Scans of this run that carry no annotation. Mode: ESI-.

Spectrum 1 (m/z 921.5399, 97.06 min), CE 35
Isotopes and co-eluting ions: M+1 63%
strong (>30%): 775.529
medium (5-30%): 413.318 431.302 487.341 505.334 507.303
weak (<5%): 415.361 489.446 605.651 660.692 719.624 757.680 776.339 816.914 860.125

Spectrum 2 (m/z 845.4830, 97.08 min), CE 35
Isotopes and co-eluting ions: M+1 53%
strong (>30%): 699.547 700.625
medium (5-30%): 535.524 553.539 681.525
weak (<5%): 554.536 682.567

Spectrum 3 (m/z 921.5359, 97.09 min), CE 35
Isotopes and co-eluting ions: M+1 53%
strong (>30%): 775.653
medium (5-30%): 487.361 489.555 505.347 507.465 757.657
weak (<5%): 415.199

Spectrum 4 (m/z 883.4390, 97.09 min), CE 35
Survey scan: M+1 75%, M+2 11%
strong (>30%): 737.488
medium (5-30%): 573.645 591.475 719.547

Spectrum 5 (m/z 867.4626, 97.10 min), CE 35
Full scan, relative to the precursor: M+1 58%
strong (>30%): 721.563
medium (5-30%): 557.684 575.557 703.544
weak (<5%): 597.381

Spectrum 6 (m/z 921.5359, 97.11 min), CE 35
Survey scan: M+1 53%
strong (>30%): 775.567 776.617
medium (5-30%): 431.486 487.435 488.501 505.328 507.376 508.543 757.764
weak (<5%): 287.106 413.327 415.414 416.437 430.833 432.806 489.426 490.524 904.663

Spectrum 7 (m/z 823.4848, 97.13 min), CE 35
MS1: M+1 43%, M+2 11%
strong (>30%): 777.460 786.427 787.777 804.679 805.644
medium (5-30%): 327.389 485.500 511.248 554.895 655.271 676.327 691.682 724.824 739.271 749.546 751.693 776.423 803.013

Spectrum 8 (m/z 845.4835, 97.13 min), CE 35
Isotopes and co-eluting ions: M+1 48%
strong (>30%): 700.560
medium (5-30%): 553.590 554.551 682.509 699.593 701.592
weak (<5%): 536.516 681.467

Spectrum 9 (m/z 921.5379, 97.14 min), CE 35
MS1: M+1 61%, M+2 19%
strong (>30%): 775.518 776.591
medium (5-30%): 431.443 487.319 505.288 506.563 507.373 508.344
weak (<5%): 413.319 414.698 415.471 488.479 489.415 490.546 635.264 757.369

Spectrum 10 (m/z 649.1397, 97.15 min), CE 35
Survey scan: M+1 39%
strong (>30%): 605.321
medium (5-30%): 414.259 549.453 602.431 631.444 633.465
weak (<5%): 246.803 271.313 275.136 366.415 466.461 537.065 584.898 593.415 594.857 606.061 617.625 619.466

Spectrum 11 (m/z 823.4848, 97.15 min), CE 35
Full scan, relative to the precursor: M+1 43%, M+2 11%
strong (>30%): 365.151 494.951 495.563 531.503 779.658 780.976 781.594 786.532 788.675 789.535 809.144
medium (5-30%): 496.241 515.712 728.886 767.505 775.460 778.939 807.721

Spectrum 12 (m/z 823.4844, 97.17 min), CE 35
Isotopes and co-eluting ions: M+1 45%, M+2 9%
strong (>30%): 554.834 625.342 777.348 786.711 787.761 805.626
medium (5-30%): 284.723 291.276 457.240 511.169 616.160 666.722 675.572 727.397 775.474 788.569 791.469 795.948

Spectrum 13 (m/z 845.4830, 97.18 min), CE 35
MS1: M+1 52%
strong (>30%): 700.544
medium (5-30%): 553.586 554.618 682.568 699.581 701.642
weak (<5%): 536.493 555.528

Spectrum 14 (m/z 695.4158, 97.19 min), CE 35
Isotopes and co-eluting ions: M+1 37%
strong (>30%): 631.030 677.644
medium (5-30%): 285.331 317.240 329.187 341.308 397.422 399.371 428.418 453.129 561.386 639.605 641.024 648.557 649.745 650.954 657.605 660.192

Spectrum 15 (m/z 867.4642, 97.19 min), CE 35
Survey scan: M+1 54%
strong (>30%): 721.530
medium (5-30%): 557.556 575.525 703.558

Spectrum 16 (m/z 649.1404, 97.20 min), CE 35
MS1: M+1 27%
strong (>30%): 605.253
medium (5-30%): 255.320 295.777 324.305 353.267 379.105 424.145 554.686 594.119 594.974 602.220 631.112 631.721
weak (<5%): 409.672 542.400 587.492 598.710 616.800

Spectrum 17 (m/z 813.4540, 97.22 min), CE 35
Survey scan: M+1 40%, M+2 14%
strong (>30%): 300.143 416.199 462.171 576.005 729.295 751.389 759.547 767.594 769.478 775.297 781.415 798.806
medium (5-30%): 249.248 392.401 441.245 681.355 731.624 793.062

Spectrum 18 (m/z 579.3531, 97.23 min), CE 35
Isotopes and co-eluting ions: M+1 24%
strong (>30%): 209.085 248.926 507.392 517.655 533.116 535.299 561.307 564.453
medium (5-30%): 283.260 311.137 326.243 451.284 495.302 519.538 520.758 523.377 543.478 562.307

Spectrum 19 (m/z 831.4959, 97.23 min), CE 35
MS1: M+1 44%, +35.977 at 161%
strong (>30%): 537.386 575.566 813.640
medium (5-30%): 244.988 281.298 395.391 413.838 538.295 539.595 561.366 616.320 646.872 719.924 721.741 738.687 747.145 770.823 787.770

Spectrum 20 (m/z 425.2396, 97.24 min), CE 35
strong (>30%): 277.311 352.713 353.429 365.132 366.407 378.949 379.697 381.451 389.133 406.732 408.385
medium (5-30%): 208.059 290.237 345.314 351.346 355.428 387.196 391.470

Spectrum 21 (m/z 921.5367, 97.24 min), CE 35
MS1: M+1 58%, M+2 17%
strong (>30%): 776.651 777.674
medium (5-30%): 433.746 489.755 505.435 507.553 508.476 629.715 775.591 887.683
weak (<5%): 271.304 416.247 434.431 435.428 719.349 735.797 826.579 879.210

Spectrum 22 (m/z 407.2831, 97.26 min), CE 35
strong (>30%): 389.352
weak (<5%): 343.276

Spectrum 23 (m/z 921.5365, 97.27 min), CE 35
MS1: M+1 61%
strong (>30%): 776.594 777.656
medium (5-30%): 432.291 433.270 434.366 488.417 489.688 506.451 507.286 508.586 758.570 775.521
weak (<5%): 414.346 505.347 645.289 755.922 757.637 768.027

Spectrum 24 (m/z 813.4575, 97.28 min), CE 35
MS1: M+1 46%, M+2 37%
strong (>30%): 252.887 279.740 340.952 455.352 482.131 565.436 589.480 701.912 711.285 749.720 766.772 769.534
medium (5-30%): 301.924 309.386 495.064 516.434 535.238 759.435

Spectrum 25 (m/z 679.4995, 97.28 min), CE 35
strong (>30%): 635.321
medium (5-30%): 249.191 277.278 291.246 578.747 595.396 633.137 642.872 661.409
weak (<5%): 348.873 401.097 427.437 463.503 581.413 620.517 636.168 656.597 669.693

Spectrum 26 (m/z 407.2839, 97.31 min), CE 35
strong (>30%): 389.361
medium (5-30%): 343.395

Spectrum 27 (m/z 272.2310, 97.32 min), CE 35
strong (>30%): 212.166 226.119 228.024 228.765
medium (5-30%): 179.193 182.235 191.870 201.211 210.199 225.261 231.934 241.809 254.057
weak (<5%): 245.276

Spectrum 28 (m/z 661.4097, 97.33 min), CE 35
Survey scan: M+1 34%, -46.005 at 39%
strong (>30%): 615.409 617.497 643.420 645.167
medium (5-30%): 202.144 381.231 441.474 482.726 483.356 495.863 513.465 541.640 575.115 596.846 599.665 618.250 624.985 633.594

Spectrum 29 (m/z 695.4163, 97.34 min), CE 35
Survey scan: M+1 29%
strong (>30%): 425.029 570.910 612.175 619.556 623.127 624.884 631.076 632.033 650.342 655.622 678.837 681.634
medium (5-30%): 444.174 565.543 595.426 636.485 652.876 663.790

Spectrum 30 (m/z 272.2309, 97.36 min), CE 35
strong (>30%): 226.170
medium (5-30%): 182.098 200.128 210.130 227.993 228.971 254.222 254.979 256.187
weak (<5%): 225.162 236.100 242.256

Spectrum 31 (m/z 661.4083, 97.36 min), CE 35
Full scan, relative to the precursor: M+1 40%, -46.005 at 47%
strong (>30%): 302.835 305.274 478.086 523.457 532.621 539.121 545.381 597.606 615.387 617.398 621.474 625.430 644.013
medium (5-30%): 443.306 581.431 602.531 641.169 645.125

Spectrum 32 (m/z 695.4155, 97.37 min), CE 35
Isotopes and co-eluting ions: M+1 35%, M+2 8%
strong (>30%): 277.115 370.134 441.386 546.119 610.422 623.087 633.499 677.588 678.356
medium (5-30%): 293.187 356.384 397.278 452.763 597.309 612.631 650.662 661.884 669.304

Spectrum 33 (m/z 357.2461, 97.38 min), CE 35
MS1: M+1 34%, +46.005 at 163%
strong (>30%): 339.229
medium (5-30%): 271.267 323.336 341.280
weak (<5%): 185.169 187.098 229.084 243.126 255.261 272.885 313.353 315.298

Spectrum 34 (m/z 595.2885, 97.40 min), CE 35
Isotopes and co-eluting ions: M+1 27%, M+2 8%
strong (>30%): 223.050 241.088 315.075
medium (5-30%): 242.094 279.251 280.335 333.067 385.253 519.936 528.278 550.337 578.099
weak (<5%): 316.077 341.130 384.202 503.219 510.461 551.659

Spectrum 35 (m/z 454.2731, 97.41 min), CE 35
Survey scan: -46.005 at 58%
strong (>30%): 407.897
medium (5-30%): 436.205
weak (<5%): 272.299 374.373

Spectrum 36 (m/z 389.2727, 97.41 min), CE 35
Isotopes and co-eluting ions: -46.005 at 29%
strong (>30%): 371.310
medium (5-30%): 372.309 373.386

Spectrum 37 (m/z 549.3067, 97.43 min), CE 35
strong (>30%): 433.269 503.348 504.536 505.251 531.411
medium (5-30%): 307.314 337.001 390.994 455.014 462.335 465.884 489.282 491.516 493.287 509.294 519.408 532.599 534.481

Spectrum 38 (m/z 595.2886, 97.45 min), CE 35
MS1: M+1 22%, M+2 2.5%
strong (>30%): 241.123 279.279 315.126
medium (5-30%): 223.121 333.183 530.870 533.467 548.874 557.308 577.474
weak (<5%): 259.151 285.001 336.291 536.609 541.420 551.534 559.310 578.526

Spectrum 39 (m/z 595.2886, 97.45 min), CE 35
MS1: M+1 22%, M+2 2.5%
strong (>30%): 223.071 241.111 315.154
medium (5-30%): 242.032 279.196 316.216 323.210 333.149 415.492 503.455 536.649 552.542 563.632 578.036 578.697
weak (<5%): 223.929 259.138 364.972

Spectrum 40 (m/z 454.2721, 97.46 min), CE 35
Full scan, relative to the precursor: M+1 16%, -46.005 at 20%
strong (>30%): 408.294
medium (5-30%): 436.070

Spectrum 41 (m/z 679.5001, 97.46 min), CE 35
strong (>30%): 635.206
medium (5-30%): 271.319 277.199 535.430 595.236 632.580 633.339 660.906 671.544
weak (<5%): 269.260 373.154 419.246 447.352 471.261 605.408 643.645 648.450 661.775

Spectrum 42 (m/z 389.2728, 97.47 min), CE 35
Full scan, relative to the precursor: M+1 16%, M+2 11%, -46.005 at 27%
strong (>30%): 371.315
medium (5-30%): 372.323 373.393

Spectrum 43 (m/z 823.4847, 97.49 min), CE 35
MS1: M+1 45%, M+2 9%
strong (>30%): 494.170 778.592 787.624 806.314 807.260
medium (5-30%): 400.706 497.235 517.025 531.432 545.086 623.814 637.783 704.036 728.643 780.462 788.796 790.733 809.364

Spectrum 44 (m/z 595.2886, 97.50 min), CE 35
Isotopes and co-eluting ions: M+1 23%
strong (>30%): 241.034 279.275 315.147
medium (5-30%): 223.070 258.932 333.190 531.198 540.772 549.332 577.103 578.776
weak (<5%): 317.378 415.356 503.273 541.467 550.756 551.575 579.882

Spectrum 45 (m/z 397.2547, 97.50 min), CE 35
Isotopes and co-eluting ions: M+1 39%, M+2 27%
strong (>30%): 343.405 353.271 379.260
medium (5-30%): 150.986 195.020 197.152 213.256 235.113 267.226 313.192 330.946 339.022 351.411 353.997 361.342 367.440 378.387 380.104

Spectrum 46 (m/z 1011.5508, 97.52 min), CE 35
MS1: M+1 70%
strong (>30%): 605.018 621.388 680.585 741.451 895.129 975.474 993.446 994.586
medium (5-30%): 315.117 496.326 622.717 717.619 724.487 746.146 964.652 969.827 1002.981

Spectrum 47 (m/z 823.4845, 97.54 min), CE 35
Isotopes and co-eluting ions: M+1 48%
strong (>30%): 479.532 539.317 713.490 778.104 788.560 793.839 805.653 806.674
medium (5-30%): 568.469 577.197 613.377 651.607 728.517 740.537 753.346 768.586 787.365 791.629

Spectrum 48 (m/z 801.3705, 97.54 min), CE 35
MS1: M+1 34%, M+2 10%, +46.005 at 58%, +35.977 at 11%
strong (>30%): 269.163 563.205 669.465
medium (5-30%): 268.099 443.280 488.383 506.494 507.458 545.242
weak (<5%): 311.221 456.167 487.543 489.356 505.348 615.444 651.588 757.316 783.484

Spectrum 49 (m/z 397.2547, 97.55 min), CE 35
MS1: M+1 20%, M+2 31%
strong (>30%): 279.183 353.286 355.181 378.976
medium (5-30%): 283.190 330.134 331.030 335.699
weak (<5%): 235.050 239.239 278.307 309.695 327.966 339.373 341.197 345.047 351.222 369.810

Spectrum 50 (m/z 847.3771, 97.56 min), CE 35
strong (>30%): 699.640 700.618
medium (5-30%): 536.516 553.549 554.561 682.524 701.556
weak (<5%): 555.592

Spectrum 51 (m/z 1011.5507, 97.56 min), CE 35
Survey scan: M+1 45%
strong (>30%): 681.393 877.256 915.859 965.420 974.794
medium (5-30%): 406.081 637.740 680.525 736.057 950.762 957.377 964.176 967.823 993.383

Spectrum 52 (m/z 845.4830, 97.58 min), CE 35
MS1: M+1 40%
strong (>30%): 699.544
medium (5-30%): 553.561 681.568 780.998
weak (<5%): 535.570

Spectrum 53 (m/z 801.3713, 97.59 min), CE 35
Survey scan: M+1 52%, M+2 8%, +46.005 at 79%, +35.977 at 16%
strong (>30%): 269.113 563.318 669.423
medium (5-30%): 443.309 506.477 545.282
weak (<5%): 311.105 413.668 414.483 432.383 456.192 487.449 505.433 651.538

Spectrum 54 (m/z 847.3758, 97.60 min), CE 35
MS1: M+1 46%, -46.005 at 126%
strong (>30%): 699.631 700.587
medium (5-30%): 553.533 554.613 682.577 701.626
weak (<5%): 536.578

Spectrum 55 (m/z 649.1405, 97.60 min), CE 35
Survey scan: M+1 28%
strong (>30%): 478.838 595.755 606.307
medium (5-30%): 241.196 292.127 325.004 353.334 469.326 481.414 491.033 503.612 510.375 539.104 562.985 589.733 614.447 619.490 631.411

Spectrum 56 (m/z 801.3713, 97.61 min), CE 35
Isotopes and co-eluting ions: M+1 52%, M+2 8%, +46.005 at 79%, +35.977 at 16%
strong (>30%): 269.098 563.306 669.388 670.539
medium (5-30%): 270.192 311.113 443.400 545.278 546.316 564.388
weak (<5%): 431.231 444.201 488.461 507.601 651.322 727.655 785.120 792.262

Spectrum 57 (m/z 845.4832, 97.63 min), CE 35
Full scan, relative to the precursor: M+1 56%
strong (>30%): 699.513
medium (5-30%): 553.608 681.535
weak (<5%): 514.336 535.540 781.087

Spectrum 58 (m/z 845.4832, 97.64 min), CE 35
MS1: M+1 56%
strong (>30%): 699.564 700.603
medium (5-30%): 553.552 554.590 681.465
weak (<5%): 535.454

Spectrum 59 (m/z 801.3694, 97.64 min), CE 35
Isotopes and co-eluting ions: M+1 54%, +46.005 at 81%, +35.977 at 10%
strong (>30%): 269.106 563.233 669.516
medium (5-30%): 270.141 443.135 545.257 564.339 651.373 670.576 756.302
weak (<5%): 267.934 311.128 431.265 444.302 457.279 470.040 546.322 783.247

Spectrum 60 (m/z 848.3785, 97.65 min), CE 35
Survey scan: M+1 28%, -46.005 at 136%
strong (>30%): 700.596 701.540
medium (5-30%): 536.626 537.702 554.575 699.734 702.582 801.558 829.949
weak (<5%): 516.261 517.467 555.595 682.605 683.536 760.300 802.560 803.540

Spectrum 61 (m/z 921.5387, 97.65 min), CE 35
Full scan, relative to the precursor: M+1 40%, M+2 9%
strong (>30%): 775.567
medium (5-30%): 487.654 489.522 505.480 747.472 757.603 857.684 875.892 906.797
weak (<5%): 507.555 716.724 815.769 831.837 862.936 885.570 888.580 903.481 904.236

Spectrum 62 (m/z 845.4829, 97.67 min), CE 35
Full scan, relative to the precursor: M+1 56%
strong (>30%): 699.543 700.602
medium (5-30%): 553.519 554.663 681.543
weak (<5%): 535.627 682.659

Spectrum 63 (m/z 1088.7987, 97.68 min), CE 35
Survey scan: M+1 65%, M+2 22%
strong (>30%): 1042.511 1043.627
medium (5-30%): 712.634 713.703 758.266 759.521 789.651 835.945 1023.058 1025.279 1052.763
weak (<5%): 429.235 541.545 740.568 790.754 871.369 1016.717 1071.248

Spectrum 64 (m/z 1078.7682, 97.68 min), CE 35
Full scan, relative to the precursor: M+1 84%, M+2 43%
strong (>30%): 749.529 750.564
medium (5-30%): 748.700
weak (<5%): 1062.452

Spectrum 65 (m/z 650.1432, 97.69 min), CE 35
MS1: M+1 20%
strong (>30%): 606.250
medium (5-30%): 262.926 436.001 462.269 499.545 510.896 565.564 577.875 595.543 603.458 605.061 607.511 613.167 621.684 622.292 628.693 632.437
weak (<5%): 620.797

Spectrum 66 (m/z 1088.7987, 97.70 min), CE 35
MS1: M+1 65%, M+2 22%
strong (>30%): 1043.772 1044.455
medium (5-30%): 459.271 609.328 713.258 714.891 740.553 746.620 758.658 760.563 836.403 952.535 975.698 992.335 1030.594 1045.059 1071.931 1072.597

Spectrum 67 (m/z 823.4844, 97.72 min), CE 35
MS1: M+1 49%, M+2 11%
strong (>30%): 786.628 787.611
medium (5-30%): 470.271 545.562 776.583 777.391 778.973 780.293 788.817 799.535 804.756 805.583 806.299
weak (<5%): 539.171 552.313 620.396 718.942 784.542

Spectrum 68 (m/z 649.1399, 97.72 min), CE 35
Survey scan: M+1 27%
strong (>30%): 605.267
medium (5-30%): 502.359 603.389 631.372
weak (<5%): 277.995 351.322 457.041 493.203 548.708 573.389 591.770 595.676 607.420 612.624 623.241 627.177 630.371 633.783

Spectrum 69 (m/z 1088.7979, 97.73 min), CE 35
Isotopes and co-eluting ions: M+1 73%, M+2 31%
strong (>30%): 740.760 759.656 836.765 1039.716 1043.683
medium (5-30%): 516.221 519.267 549.421 575.472 713.142 727.631 741.361 758.484 789.655 809.528 860.400 940.036 1071.666

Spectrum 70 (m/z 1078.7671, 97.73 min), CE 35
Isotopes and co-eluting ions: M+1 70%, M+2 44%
strong (>30%): 748.563 749.428 750.605
medium (5-30%): 1012.287
weak (<5%): 337.996 462.774 569.832 723.487 732.679 866.795 912.985 1017.370 1063.488 1064.125

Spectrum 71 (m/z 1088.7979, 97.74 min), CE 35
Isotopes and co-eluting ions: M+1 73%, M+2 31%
strong (>30%): 760.571 784.160 810.293 1044.592
medium (5-30%): 466.274 518.188 674.666 1072.143

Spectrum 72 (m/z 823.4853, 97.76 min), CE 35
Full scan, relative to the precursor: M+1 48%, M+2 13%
strong (>30%): 786.656 787.716
medium (5-30%): 297.033 549.165 582.298 593.618 641.323 651.477 685.601 710.560 724.665 751.812 762.430 776.455 777.501 804.939 805.844 808.719

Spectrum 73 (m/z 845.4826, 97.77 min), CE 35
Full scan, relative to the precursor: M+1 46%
strong (>30%): 700.562
medium (5-30%): 553.520 554.552 682.569 699.537 701.534
weak (<5%): 535.604 536.541 555.591 681.569 683.516

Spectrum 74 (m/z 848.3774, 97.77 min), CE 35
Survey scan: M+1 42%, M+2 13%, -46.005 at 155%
strong (>30%): 700.579 701.494
medium (5-30%): 554.539 555.569 683.582 699.577 702.641
weak (<5%): 537.582 829.667

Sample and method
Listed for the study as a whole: Petroselinum crispum, blank sample
Instrument: LTQ-FT (Thermo Fisher Scientific)
Sample: tissue: shoot; cultivar: Paramount; organism: Petroselinum crispum; treatment: cultivation shelf grown
Study: LC-MS analysis of parsley
Accession: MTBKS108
